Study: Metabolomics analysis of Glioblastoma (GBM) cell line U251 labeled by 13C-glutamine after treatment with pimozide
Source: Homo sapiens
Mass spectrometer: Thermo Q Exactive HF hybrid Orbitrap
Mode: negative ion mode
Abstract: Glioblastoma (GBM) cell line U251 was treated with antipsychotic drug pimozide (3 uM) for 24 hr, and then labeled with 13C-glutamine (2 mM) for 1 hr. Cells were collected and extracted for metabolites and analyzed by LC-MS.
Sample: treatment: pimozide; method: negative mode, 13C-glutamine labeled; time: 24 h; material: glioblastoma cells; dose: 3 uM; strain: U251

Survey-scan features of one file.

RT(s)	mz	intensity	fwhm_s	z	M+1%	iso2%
1011	293.006	2.2e5	32	1	8	-
1012	176.998	3.5e5	27	-	-	-
1012	247.001	1.0e6	28	1	6	-
1013	211.098	8.4e5	4	1	12	-
1013	239.092	2.4e5	4	1	15	-
1014	208.984	2.2e5	27	1	6	-
1020	215.129	1.1e6	2	1	11	-
1021	213.015	1.7e5	3	1	9	-
1024	171.103	2.7e5	3	1	11	-
1029	341.004	5.4e5	31	1	10	-
1029	152.035	2.2e5	10	-	-	-
1029	223.098	2.0e5	3	1	13	-
1029	310.163	1.5e6	3	1	15	2
1029	278.152	6.6e5	3	1	14	-
1029	373.011	4.2e5	42	-	-	-
1029	355.021	4.0e5	29	1	11	-
1029	241.010	2.7e5	22	1	6	-
1029	368.998	1.9e5	45	-	-	-
1029	485.359	1.8e5	2	1	29	-
1029	205.009	1.7e5	24	-	-	-
1029	378.151	2.4e5	3	-	-	-
1029	337.030	2.0e5	11	-	-	-
1029	300.135	1.9e5	3	1	15	-
1029	280.149	2.2e5	3	-	-	-
1030	358.994	3.0e5	35	-	-	-
1030	351.009	1.9e5	60	-	-	-
1030	289.010	1.8e5	28	-	-	-
1030	326.988	3.1e5	35	-	-	-
1030	232.985	2.0e5	15	-	-	-
1030	173.118	8.7e5	2	1	9	-
1031	190.994	1.9e5	18	-	-	-
1033	357.061	6.8e5	2	1	20	3
1034	269.082	2.6e5	2	1	20	-
1035	223.000	3.4e5	38	-	-	-
1037	279.007	9.2e5	10	-	-	-
1037	259.001	2.7e5	11	-	-	-
1037	401.088	2.6e5	2	-	-	-
1039	248.997	2.7e5	19	-	-	-
1039	274.995	1.8e5	23	-	-	-
1041	246.981	1.2e6	7	1	6	-
1042	241.144	1.8e5	5	1	15	-
1043	244.138	1.2e6	8	1	14	4
1049	238.995	4.6e5	15	1	7	-
1050	220.984	2.2e5	9	1	8	-
1051	240.990	4.6e5	9	1	6	-
1051	310.997	3.7e5	8	-	-	-
1051	218.988	3.0e5	14	-	-	-
1051	260.997	2.9e5	9	-	-	-
1051	307.000	2.2e5	39	1	10	-
1051	229.144	6.6e5	2	1	13	-
1052	391.001	3.1e5	39	1	11	-
1052	194.989	2.6e5	7	-	-	-
1052	130.993	2.2e5	7	-	-	-
1054	268.985	2.4e5	9	-	-	-
1055	296.998	1.5e6	5	1	6	-
1056	202.994	1.7e5	8	-	-	-
1057	173.118	4.3e5	3	1	10	-
1057	273.016	1.9e5	9	-	-	-
1061	235.097	2.2e5	3	1	16	-
1061	144.992	1.7e5	7	-	-	-
1062	94.995	2.5e5	6	-	-	-
1062	281.003	2.4e5	6	1	8	-
1062	278.987	5.3e5	11	1	7	-
1062	324.992	2.1e5	21	-	-	-
1063	269.139	3.2e5	3	1	15	-
1063	220.984	2.3e5	5	-	-	-
1063	213.149	1.9e5	5	1	12	-
1063	305.082	4.4e5	3	1	21	-
1063	262.993	2.3e5	9	-	-	-
1064	303.007	2.1e5	22	-	-	-
1064	245.002	2.3e5	7	-	-	-
1065	287.012	2.7e5	32	-	-	-
1065	405.017	2.6e5	42	1	13	-
1065	276.991	1.7e5	6	-	-	-
1065	423.007	2.4e5	44	-	-	-
1065	289.069	6.5e5	2	1	15	-
1065	280.985	1.9e5	14	1	10	-
1066	227.129	3.3e5	3	-	-	-
1067	259.001	2.8e5	6	1	7	-
1069	240.990	1.0e6	4	1	6	-
1069	326.988	2.1e5	6	1	9	-
1071	291.007	3.3e5	8	1	8	-
1072	255.066	2.6e5	3	1	17	-
1072	207.103	3.5e5	3	-	-	-
1072	329.004	3.1e5	20	1	9	-
1073	339.008	2.8e5	29	-	-	-
1074	283.001	2.2e5	45	1	10	-
1075	256.985	1.5e6	4	1	7	-
1075	282.982	5.6e5	4	1	7	-
1075	328.987	3.0e5	4	-	-	-
1075	234.983	1.9e5	4	-	-	-
1078	243.160	9.4e5	2	1	14	2
1079	258.981	7.0e5	6	1	6	-
1079	305.003	5.0e5	27	-	-	-
1079	272.997	2.1e5	31	-	-	-
1082	361.011	3.3e5	14	-	-	-
1082	326.988	1.7e5	5	1	9	-
1083	270.207	1.8e5	2	1	17	-
1083	318.982	2.6e5	7	1	10	-
1084	356.998	4.0e5	22	1	10	-
1084	134.865	5.3e5	118	-	-	-
1084	132.868	5.1e5	118	-	-	-
1084	320.997	3.8e5	11	1	10	-
1084	136.863	1.8e5	118	-	-	-
1084	296.978	2.6e5	4	-	-	-
1085	300.991	2.5e5	58	-	-	-
1085	284.997	1.7e5	88	-	-	-
1086	346.994	3.3e5	6	-	-	-
1087	314.988	1.5e6	4	1	7	-
1088	209.155	6.7e5	3	1	14	-
1089	321.132	3.3e5	3	-	-	-
1089	177.092	1.1e6	3	1	12	-
1090	274.976	9.7e5	3	1	7	-
1090	146.966	3.7e5	109	-	-	-
1090	191.108	9.7e5	3	1	14	-
1092	257.139	2.1e5	6	1	16	-
1095	379.000	4.3e5	7	1	10	-
1097	338.988	3.4e5	7	-	-	-
1098	374.986	2.3e5	17	1	11	-
1099	337.010	1.9e5	31	-	-	-
1101	241.144	8.1e5	6	-	-	-
1103	322.993	3.4e5	27	-	-	-
1103	325.009	2.7e5	22	1	9	-
1104	293.175	3.7e5	3	1	20	-
1106	298.994	1.7e5	6	1	8	-
1108	264.990	2.6e5	5	1	9	-
1108	323.150	3.6e5	3	1	20	-
1116	343.000	2.7e5	15	1	10	-
1117	239.129	2.3e5	2	1	15	-
1120	355.000	2.5e5	25	-	-	-
1127	239.129	1.5e6	3	1	14	1
1127	195.139	2.5e5	3	1	11	-
1127	224.093	1.9e5	5	1	12	-
1133	293.175	2.1e5	3	1	17	-
1136	372.989	2.0e5	12	1	10	-
1137	210.077	3.0e5	5	1	11	-
1148	253.083	3.5e5	5	1	12	-
1159	255.087	3.3e5	5	-	-	-
1160	275.165	3.7e5	3	1	21	-
1184	239.067	1.8e5	3	-	-	-
1195	233.154	1.2e6	3	1	17	2
1204	118.924	8.6e5	50	-	-	-
1204	277.144	1.7e5	2	1	15	-
1224	249.149	2.2e5	3	-	-	-
1234	452.922	3.5e5	94	-	-	-
1234	520.909	2.0e5	85	-	-	-
1244	387.156	4.3e5	4	1	22	4
1257	182.989	1.1e6	154	-	-	-
1264	387.156	3.6e5	12	-	-	-
1265	228.994	5.1e5	154	-	-	-
1285	99.926	9.0e5	66	-	-	-
1300	398.233	4.3e5	4	1	27	3
1308	113.926	5.1e5	50	-	-	-
1309	116.921	1.1e6	50	-	-	-
1309	102.932	6.6e5	42	-	-	-
1310	117.919	2.8e5	50	-	-	-
1312	98.939	1.2e6	41	-	-	-
1312	141.924	7.0e5	27	-	-	-
1312	312.836	5.7e5	17	1	27	9
1312	200.859	2.4e5	14	-	-	-
1313	212.911	2.5e5	31	-	-	-
1313	142.929	6.2e5	42	-	-	-
1314	377.273	3.9e5	4	-	-	-
1315	145.923	1.3e6	45	-	-	-
1318	136.892	7.0e5	26	-	-	-
1318	355.158	6.1e5	3	1	29	8
1318	135.895	2.4e5	26	-	-	-
1327	158.939	4.5e5	1	-	-	-
1327	119.947	3.5e5	1	-	-	-
1327	149.994	1.8e6	1	1	4	-
1327	123.902	1.7e6	1	-	-	-
1327	129.976	1.6e6	1	-	-	-
1327	221.800	1.4e6	1	-	-	-
1327	157.872	1.4e6	1	-	-	-
1327	135.971	1.1e6	1	-	-	-
1327	125.900	1.0e6	1	-	-	-
1327	296.890	6.4e5	1	-	-	-
1327	364.877	4.4e5	1	-	-	-
1327	94.925	4.1e5	1	-	-	-
1327	333.938	4.0e5	1	-	-	-
1327	298.887	3.9e5	1	-	-	-
1327	226.801	3.4e5	1	-	-	-
1327	432.865	3.4e5	1	-	-	-
1327	139.002	3.2e5	1	-	-	-
1327	218.988	3.1e5	1	-	-	-
1327	68.996	3.0e5	4	-	-	-
1327	500.852	3.0e5	1	-	-	-
1327	227.793	2.9e5	1	-	-	-
1327	456.909	2.9e5	1	-	-	-
1327	159.869	2.9e5	1	-	-	-
1327	401.925	2.8e5	1	-	-	-
1327	320.934	2.7e5	1	-	-	-
1327	265.950	2.6e5	1	-	-	-
1327	228.902	2.6e5	1	-	-	-
1327	100.961	2.4e5	1	-	-	-
1327	568.839	2.4e5	1	-	-	-
1327	366.874	2.3e5	1	-	-	-
1327	714.845	2.3e5	1	-	-	-
1327	434.862	2.3e5	1	-	-	-
1327	197.963	2.2e5	1	-	-	-
1327	250.994	2.1e5	1	-	-	-
1327	127.897	2.1e5	1	-	-	-
1327	469.912	2.0e5	1	-	-	-
1327	502.848	2.0e5	1	-	-	-
1327	230.899	1.8e5	1	-	-	-
1327	200.998	1.8e5	1	-	-	-
1327	570.836	1.8e5	1	-	-	-
1327	592.883	1.7e5	1	-	-	-
1327	268.985	1.7e5	1	-	-	-
1327	104.954	1.8e6	1	-	-	-
1327	330.963	1.8e6	1	1	5	-
1327	398.950	1.5e6	1	1	7	-
1327	98.907	1.4e6	1	-	-	-
1327	466.938	1.3e6	1	1	9	-
1327	510.880	1.3e6	1	1	8	41
1327	262.976	1.2e6	1	-	-	-
1327	534.925	9.5e5	1	-	-	-
1327	656.885	9.3e5	1	-	-	-
1327	164.929	9.2e5	1	-	-	-
1327	138.860	9.0e5	1	-	-	-
1327	578.869	8.9e5	1	-	-	-
1327	100.905	8.2e5	1	-	-	-
1327	240.928	7.8e5	1	-	-	-
1327	331.841	7.5e5	1	-	-	-
1327	367.906	7.3e5	1	1	16	-
1327	170.944	7.3e5	1	-	-	-
1327	166.926	7.1e5	1	-	-	-
1327	134.047	6.9e5	1	-	-	-
1327	602.912	6.2e5	1	-	-	-
1327	231.945	6.1e5	1	-	-	-
1327	194.989	5.7e5	1	-	-	-
1327	329.844	5.6e5	1	-	-	-
1327	435.894	4.9e5	1	1	20	-
1327	475.886	4.7e5	1	1	24	-
1327	112.006	4.5e5	1	-	-	-
1327	646.856	4.0e5	1	-	-	-
1327	233.943	4.0e5	1	-	-	-
1327	724.873	3.9e5	1	-	-	-
1327	232.764	3.3e5	1	-	-	-
1327	580.865	3.2e5	1	-	-	-
1327	388.921	2.9e5	1	-	-	-
1327	524.895	2.8e5	1	-	-	-
1327	172.941	2.8e5	1	-	-	-
1327	234.761	2.6e5	1	-	-	-
1327	670.900	2.5e5	1	-	-	-
1327	332.922	2.5e5	1	-	-	-
1327	108.935	2.4e5	1	-	-	-
1327	468.898	2.4e5	1	-	-	-
1327	543.873	2.4e5	1	-	-	-
1327	503.881	2.1e5	1	-	-	-
1327	230.766	1.9e5	1	-	-	-
1327	152.992	1.9e5	1	-	-	-
1327	611.863	1.8e5	1	-	-	-
1327	144.895	1.8e5	1	-	-	-
1327	184.916	1.7e5	1	-	-	-
1327	299.919	1.5e6	1	1	16	3
1327	339.911	6.7e5	1	1	16	-
1327	113.981	2.6e5	1	-	-	-
1327	128.960	2.6e5	1	-	-	-
1327	109.986	2.4e5	1	-	-	-
1327	400.909	2.1e5	1	-	-	-
1328	464.878	1.6e6	1	1	10	36
1328	410.907	1.1e6	1	-	-	-
1328	532.865	8.8e5	1	-	-	-
1328	386.862	7.3e5	1	1	14	76
1328	478.893	5.3e5	1	-	-	-
1328	412.902	4.3e5	1	-	-	-
1328	600.853	4.3e5	1	-	-	-
1328	546.880	4.0e5	1	-	-	-
1328	534.861	3.4e5	1	-	-	-
1328	400.883	3.3e5	1	-	-	-
1328	394.890	2.6e5	1	-	-	-
1328	393.893	2.6e5	1	-	-	-
1328	454.849	2.5e5	1	-	-	-
1328	668.841	2.2e5	1	-	-	-
1328	602.850	1.9e5	1	-	-	-
1328	614.869	1.9e5	1	-	-	-
1328	456.846	1.8e5	1	-	-	-
1328	342.919	7.5e5	1	-	-	-
1328	274.932	6.6e5	1	-	-	-
1328	318.875	5.4e5	1	-	-	-
1328	476.834	4.6e5	1	-	-	-
1328	320.871	3.6e5	1	-	-	-
1328	544.821	3.3e5	1	-	-	-
1328	362.875	3.2e5	2	1	25	-
1328	344.914	2.9e5	1	-	-	-
1328	325.905	2.7e5	1	-	-	-
1328	546.817	2.4e5	1	-	-	-
1328	276.927	2.3e5	1	-	-	-
1328	332.896	2.2e5	1	1	19	-
1328	326.903	2.1e5	1	-	-	-
1328	173.926	1.7e6	1	-	-	-
1328	143.924	9.8e5	1	-	-	-
1328	206.944	8.9e5	1	-	-	-
1328	129.936	7.0e5	1	-	-	-
1328	160.939	4.9e5	1	-	-	-
1328	408.846	4.5e5	1	1	6	75
1328	208.940	3.5e5	1	-	-	-
1328	478.830	3.2e5	1	-	-	-
1328	150.934	3.1e5	1	-	-	-
1328	145.918	3.0e5	1	-	-	-
1328	196.922	2.8e5	1	-	-	-
1328	158.978	2.3e5	1	-	-	-
1328	245.947	2.1e5	2	-	-	-
1328	174.926	2.1e5	1	-	-	-
1328	191.924	2.0e5	1	-	-	-
1328	162.935	2.0e5	1	-	-	-
1328	490.850	2.0e5	1	-	-	-
1328	422.862	1.8e5	1	-	-	-
1328	206.973	1.7e6	2	1	5	-
1328	340.859	1.3e6	1	1	9	75
1328	189.931	9.2e5	2	-	-	-
1328	102.934	7.6e5	1	-	-	-
1328	148.939	7.4e5	2	-	-	-
1328	90.933	5.7e5	2	-	-	-
1328	187.942	5.1e5	4	1	12	-
1328	250.887	3.5e5	2	-	-	-
1328	344.850	3.0e5	1	-	-	-
1328	354.875	2.9e5	1	-	-	-
1328	104.929	2.8e5	2	-	-	-
1328	356.870	2.2e5	1	-	-	-
1328	337.861	2.0e5	1	-	-	-
1328	174.956	7.5e5	2	-	-	-
1328	163.897	6.7e5	1	-	-	-
1328	119.908	5.9e5	1	-	-	-
1328	182.900	5.6e5	2	-	-	-
1328	230.956	4.0e5	1	-	-	-
1328	184.896	4.0e5	2	-	-	-
1328	332.826	3.6e5	1	-	-	-
1328	330.830	3.4e5	1	-	-	-
1328	256.955	3.2e5	2	-	-	-
1328	145.942	2.9e5	2	-	-	-
1328	252.883	2.5e5	1	-	-	-
1328	227.894	2.4e5	1	-	-	-
1328	118.924	2.2e5	1	-	-	-
1328	165.894	2.2e5	1	-	-	-
1328	338.859	2.1e5	2	-	-	-
1328	121.905	2.1e5	1	-	-	-
1328	323.872	2.0e5	1	-	-	-
1328	204.956	1.7e5	1	-	-	-
1328	128.878	1.7e5	3	-	-	-
1328	126.881	3.8e5	3	-	-	-
1328	170.833	3.2e5	1	-	-	-
1328	140.887	2.5e5	2	-	-	-
1328	172.831	2.4e5	1	-	-	-
1328	168.836	2.0e5	1	-	-	-
1328	136.895	1.2e6	2	1	8	65
1328	170.871	4.0e5	3	-	-	-
1328	163.840	1.9e5	2	-	-	-
1329	169.834	1.2e6	1	-	-	-
1329	167.837	9.4e5	2	-	-	-
1329	171.832	6.6e5	1	-	-	-
1329	153.869	2.9e5	1	-	-	-
1329	172.868	2.7e5	3	1	14	67
1329	128.882	2.3e5	2	-	-	-
1329	130.878	2.4e5	2	-	-	-
1329	161.842	1.8e5	2	-	-	-
1329	221.903	3.2e5	4	1	8	43
1329	166.834	3.0e5	2	-	-	-
1329	259.815	1.1e6	3	-	-	-
1329	92.928	6.9e5	3	-	-	-
1329	256.822	2.1e5	3	-	-	-
1329	258.818	2.0e5	3	-	-	-
1329	261.812	1.7e5	3	-	-	-
1329	94.925	4.6e5	2	-	-	-
1329	346.055	1.8e5	8	-	-	-
1329	164.836	1.6e6	2	-	-	-
1329	158.847	3.2e5	2	-	-	-
1330	68.014	2.5e5	72	-	-	-
1330	183.834	4.5e5	8	-	-	-
1330	179.841	1.7e6	8	-	-	-
1330	181.838	1.5e6	8	-	-	-
1331	193.816	1.0e6	6	-	-	-
1331	203.844	6.2e5	7	-	-	-
1331	161.850	6.1e5	7	-	-	-
1331	163.847	5.5e5	7	-	-	-
1331	129.867	2.2e5	8	-	-	-
1331	203.799	1.7e5	5	-	-	-
1331	198.808	4.5e5	6	-	-	-
1331	165.844	1.7e5	7	-	-	-
1331	196.811	3.8e5	5	-	-	-
1331	153.869	8.4e5	3	-	-	-
1331	163.897	8.0e5	3	-	-	-
1331	200.805	2.1e5	6	-	-	-
1332	117.929	1.2e6	5	1	5	-
1332	134.895	1.1e6	3	-	-	-
1332	101.934	8.3e5	3	-	-	-
1332	119.907	6.4e5	3	-	-	-
1332	155.866	5.3e5	3	-	-	-
1332	114.934	4.8e5	4	-	-	-
1332	101.941	3.7e5	3	-	-	-
1332	121.905	2.2e5	3	1	8	-
1332	145.931	2.1e5	3	-	-	-
1332	129.936	1.9e5	3	-	-	-
1332	145.924	5.4e5	3	-	-	-
1332	173.926	5.4e5	4	-	-	-
1332	165.894	2.5e5	3	-	-	-
1332	137.898	2.4e5	4	-	-	-
1332	97.931	1.9e5	3	-	-	-
1332	98.939	3.6e5	3	-	-	-
